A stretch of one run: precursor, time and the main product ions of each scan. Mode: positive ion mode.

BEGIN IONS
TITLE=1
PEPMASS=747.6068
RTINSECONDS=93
104.1095 8
115.0754 7
184.0725 100
184.1217 8
185.0729 14
186.0771 7
308.2905 8
361.2764 7
366.1338 8
475.9652 9
498.2120 7
521.2574 6
563.4620 7
606.5518 15
607.5740 11
744.5878 19
745.6033 11
747.6051 26
END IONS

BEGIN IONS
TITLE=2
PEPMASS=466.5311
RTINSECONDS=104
122.0270 12
134.9990 11
176.0262 10
242.2762 7
249.1187 10
268.9714 10
271.9628 14
272.3137 9
289.1049 9
292.7261 7
319.1102 9
322.2697 10
389.1990 5
400.7946 8
407.2477 6
449.2370 11
464.7520 5
466.5334 100
END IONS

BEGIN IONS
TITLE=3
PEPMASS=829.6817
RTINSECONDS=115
124.9993 7
134.9988 6
144.8286 9
184.0729 100
185.0769 10
247.0894 6
272.9305 6
362.2831 6
389.3005 6
564.8406 6
685.4503 7
746.4956 6
767.6028 7
770.6066 6
771.6091 7
774.6243 8
826.6677 12
829.6867 12
END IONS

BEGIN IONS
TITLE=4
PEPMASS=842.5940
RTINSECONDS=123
124.9985 15
141.0853 18
146.9850 22
173.1134 16
184.0728 100
186.0746 18
246.0846 15
256.8207 16
358.7393 16
389.3206 15
400.8185 18
441.1378 15
637.5363 15
724.4910 16
771.5908 16
780.6068 16
782.5612 22
783.5356 31
END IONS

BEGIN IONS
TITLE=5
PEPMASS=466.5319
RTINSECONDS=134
99.1182 4
149.0553 5
149.1281 4
151.0716 4
176.0657 9
184.8860 4
196.8590 3
197.0766 3
198.1022 3
214.2536 6
242.2837 8
283.0928 4
301.0699 3
321.1054 4
325.9037 4
362.2228 3
428.2192 4
466.5316 100
END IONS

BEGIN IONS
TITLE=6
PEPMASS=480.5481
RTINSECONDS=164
144.8430 6
161.0662 7
162.0486 6
184.8898 10
184.9130 6
188.0238 6
189.0502 6
200.9522 6
223.0616 8
284.8179 7
293.1410 6
299.0691 6
329.1378 6
337.1047 6
445.0331 6
448.2176 6
470.1672 8
480.5488 100
END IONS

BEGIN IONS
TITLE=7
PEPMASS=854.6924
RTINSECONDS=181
117.0888 11
162.9209 11
168.1151 10
184.0723 100
185.0402 13
186.0773 10
226.9920 13
395.3252 11
427.7546 11
455.2358 11
474.3666 12
531.0295 11
588.5279 10
792.5906 10
796.5890 20
842.5858 12
852.6988 11
854.6921 16
END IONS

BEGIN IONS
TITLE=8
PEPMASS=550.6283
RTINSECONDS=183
80.9486 12
100.1102 17
134.0652 15
147.0188 15
160.0587 14
191.0289 15
200.9580 14
216.9191 12
226.9532 28
233.0733 13
281.2997 11
282.2741 11
282.3109 13
296.3425 11
317.2097 11
327.1971 14
421.2669 12
550.6237 100
END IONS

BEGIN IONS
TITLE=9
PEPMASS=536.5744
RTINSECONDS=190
101.0713 18
135.0012 11
158.9653 14
162.0592 14
175.0332 13
184.8981 14
233.0246 13
240.9936 11
244.7608 13
254.0532 12
281.2964 12
282.2819 30
284.2834 23
284.3077 13
306.0886 13
362.1736 12
371.1607 16
536.5778 100
END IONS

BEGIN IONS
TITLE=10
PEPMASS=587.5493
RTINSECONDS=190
132.9903 7
135.0038 6
158.9656 6
162.0494 8
168.8920 6
176.0648 5
206.8925 6
210.8848 6
244.1769 6
276.0303 8
280.0111 6
284.8151 6
323.0538 9
335.9318 6
357.8742 6
369.2986 6
441.2969 6
587.5458 100
END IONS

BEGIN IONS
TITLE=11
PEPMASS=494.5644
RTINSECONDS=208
80.9468 9
106.9542 10
109.0988 9
162.0465 7
163.0146 9
184.8875 16
185.8820 7
195.9730 7
206.8879 9
208.8885 7
252.8758 6
269.2908 7
271.0258 8
363.1729 9
389.4183 9
414.7919 9
492.5399 7
494.5643 100
END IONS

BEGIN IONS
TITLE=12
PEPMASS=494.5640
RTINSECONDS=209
82.9459 7
104.0059 7
120.9859 6
162.9992 11
175.9968 6
176.0616 7
184.8397 7
198.8635 6
206.9676 7
233.0332 6
242.2817 6
267.9125 7
307.1045 6
331.0696 7
365.1564 6
452.4833 9
492.5416 9
494.5629 100
END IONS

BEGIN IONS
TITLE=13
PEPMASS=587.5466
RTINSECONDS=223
90.9771 9
113.1346 8
176.0314 6
176.0702 6
184.8914 7
202.0952 7
216.9222 7
226.9461 6
247.1052 7
282.8252 6
283.2796 7
284.8145 7
337.9747 7
339.8814 6
372.2607 7
433.0911 7
471.2455 7
587.5472 100
END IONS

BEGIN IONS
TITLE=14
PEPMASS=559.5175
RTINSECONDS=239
107.9619 6
147.0573 7
155.9582 8
158.8262 7
163.0021 6
176.0631 6
213.0146 7
219.9168 7
226.9478 9
234.2158 6
265.9576 6
266.8532 6
272.1464 5
274.0420 8
300.8010 6
306.9903 8
309.2479 6
559.5154 100
END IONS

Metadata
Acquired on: maXis
Study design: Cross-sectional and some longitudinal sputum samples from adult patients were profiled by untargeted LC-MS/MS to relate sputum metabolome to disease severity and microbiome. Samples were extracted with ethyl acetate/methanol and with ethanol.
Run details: run type: blank; method: C18 reversed-phase, positive ESI, maXis qTOF
Project: Cross Sectional CF Sputum Samples
